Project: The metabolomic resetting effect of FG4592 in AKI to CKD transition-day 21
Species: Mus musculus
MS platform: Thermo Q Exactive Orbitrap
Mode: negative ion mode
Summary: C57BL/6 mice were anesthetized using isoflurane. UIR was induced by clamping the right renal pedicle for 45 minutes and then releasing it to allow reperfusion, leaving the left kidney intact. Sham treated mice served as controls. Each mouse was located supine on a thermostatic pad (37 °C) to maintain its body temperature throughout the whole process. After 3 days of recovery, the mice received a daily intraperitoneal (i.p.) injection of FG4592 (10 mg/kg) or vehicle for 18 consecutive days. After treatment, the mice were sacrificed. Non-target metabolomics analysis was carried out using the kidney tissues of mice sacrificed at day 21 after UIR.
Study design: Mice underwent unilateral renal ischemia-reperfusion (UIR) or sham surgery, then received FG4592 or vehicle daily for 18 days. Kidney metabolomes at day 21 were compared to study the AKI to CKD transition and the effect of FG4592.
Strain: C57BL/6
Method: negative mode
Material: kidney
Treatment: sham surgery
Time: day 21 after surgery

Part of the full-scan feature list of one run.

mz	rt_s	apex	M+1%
196.909	189	4.8e4	-
82.953	189	1.2e5	-
353.032	189	3.7e4	-
142.050	189	2.8e5	-
118.050	189	2.4e5	-
131.034	189	2.3e5	-
143.914	189	1.8e5	-
96.968	189	1.3e5	-
146.027	189	7.5e4	-
265.041	189	4.1e4	-
114.987	189	3.2e4	-
124.039	190	2.9e5	-
263.044	190	1.2e5	-
273.073	190	8.4e4	-
262.130	190	2.3e5	13
145.097	190	1.8e5	-
227.067	190	1.0e5	16
267.088	190	4.4e4	-
116.070	191	5.5e5	-
290.064	191	3.5e4	-
134.046	191	3.7e5	-
127.014	191	1.6e5	-
351.035	191	1.2e5	16
202.108	191	5.9e4	-
117.018	192	2.6e5	-
119.034	192	9.3e4	-
311.029	192	3.2e4	-
603.130	192	2.9e4	-
130.982	193	4.4e5	-
269.079	193	8.8e4	-
331.073	193	2.6e4	-
305.048	193	9.4e4	-
137.023	193	2.6e5	-
117.018	193	2.4e5	-
267.088	193	5.2e4	-
385.010	193	5.1e4	-
150.041	193	2.8e4	-
330.070	194	1.9e5	-
129.018	194	1.7e5	-
267.062	194	4.9e4	-
535.155	194	9.5e4	-
124.039	195	2.8e5	-
397.032	195	4.5e4	-
262.149	195	3.5e4	-
263.023	195	2.9e4	-
87.007	195	4.4e5	-
261.146	195	2.5e5	-
201.124	195	2.0e5	-
381.054	195	1.7e5	-
145.049	195	1.7e5	-
366.999	195	1.1e5	-
268.071	195	1.0e5	-
210.931	195	5.7e4	-
536.158	195	2.6e4	-
116.070	196	5.5e5	-
136.890	196	3.6e5	-
303.051	196	2.7e5	13
116.034	196	2.3e5	-
131.034	196	2.1e5	-
129.018	196	1.8e5	-
117.927	196	1.7e5	-
273.892	196	1.5e5	-
195.913	196	3.2e4	-
89.020	196	2.5e4	-
130.982	196	4.9e5	-
137.023	196	2.4e5	-
135.893	196	1.4e5	-
248.023	196	2.9e4	-
241.012	196	2.6e4	-
335.061	197	8.1e4	-
382.057	197	4.2e4	-
205.035	198	4.8e4	-
179.045	198	2.8e4	-
122.023	198	4.7e5	-
117.018	198	2.5e5	7
219.077	198	2.9e4	-
118.050	199	2.4e5	-
104.034	199	1.9e5	-
116.034	200	2.1e5	-
180.102	200	1.1e5	15
230.095	201	3.5e4	-
176.038	201	1.1e5	-
137.023	201	2.6e5	-
274.891	201	2.8e4	-
256.920	202	4.2e4	-
116.070	203	4.9e5	-
100.003	203	3.0e4	-
350.861	204	2.6e4	-
118.050	205	2.5e5	-
150.041	205	3.2e4	-
151.060	206	1.2e5	-
216.853	206	3.2e4	-
160.975	206	3.2e5	-
117.018	206	2.6e5	-
203.997	206	8.3e4	-
122.023	207	4.2e5	-
124.039	207	2.8e5	-
150.041	207	2.9e4	-
130.050	208	2.1e5	-
117.018	209	2.4e5	6
